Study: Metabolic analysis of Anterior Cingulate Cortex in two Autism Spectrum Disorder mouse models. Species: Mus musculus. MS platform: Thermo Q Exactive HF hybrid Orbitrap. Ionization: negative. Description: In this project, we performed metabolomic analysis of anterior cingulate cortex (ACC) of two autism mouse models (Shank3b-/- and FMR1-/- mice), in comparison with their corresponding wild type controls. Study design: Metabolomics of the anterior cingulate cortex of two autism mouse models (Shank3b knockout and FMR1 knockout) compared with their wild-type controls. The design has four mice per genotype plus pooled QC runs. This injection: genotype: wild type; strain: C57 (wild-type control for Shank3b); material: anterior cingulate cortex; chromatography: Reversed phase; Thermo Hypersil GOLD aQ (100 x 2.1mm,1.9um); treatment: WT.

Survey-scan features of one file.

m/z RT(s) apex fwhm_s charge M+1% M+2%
671.3884 967 1.5e5 55 - - -
562.4235 967 1.4e5 44 - - -
890.5255 968 4.3e5 17 - - -
699.4198 968 4.2e5 93 - - -
837.5998 968 1.6e5 15 - - -
665.3951 968 1.5e5 30 1 56 -
701.3664 968 1.4e5 78 - - -
838.6434 968 1.3e5 19 - - -
193.0157 968 1.1e5 80 - - -
215.0054 968 1.0e5 70 - - -
757.3352 969 4.3e5 31 1 56 39
653.4137 969 1.7e5 58 1 64 -
435.1342 969 1.4e5 55 - - -
465.3414 969 1.2e5 10 - - -
868.5725 969 1.1e5 6 - - -
699.4991 970 4.9e5 16 1 50 18
758.5729 970 3.4e5 16 1 54 -
204.6484 970 3.0e5 15 - - -
593.4112 970 2.9e5 52 1 47 -
912.6188 970 2.0e5 48 - - -
856.6093 970 1.6e5 19 1 50 -
232.0050 970 1.5e5 63 - - -
415.1822 970 1.2e5 53 - - -
642.3996 970 1.1e5 58 - - -
336.2114 971 1.1e6 46 - - -
794.5489 971 5.0e5 17 - - -
605.4287 971 4.9e5 37 1 51 -
851.5958 971 4.8e5 30 1 69 39
561.4209 971 3.2e5 45 - - -
647.3312 971 2.6e5 46 1 55 -
700.4216 971 2.5e5 86 - - -
796.5492 971 2.2e5 15 1 39 -
488.1703 971 1.7e5 96 - - -
984.5500 971 1.5e5 11 1 60 -
204.8994 971 1.5e5 15 - - -
591.4139 971 1.2e5 33 - - -
204.6545 971 1.2e5 15 - - -
714.3821 971 1.1e5 43 - - -
728.5261 971 1.1e5 17 - - -
804.5787 971 7.0e5 15 1 54 -
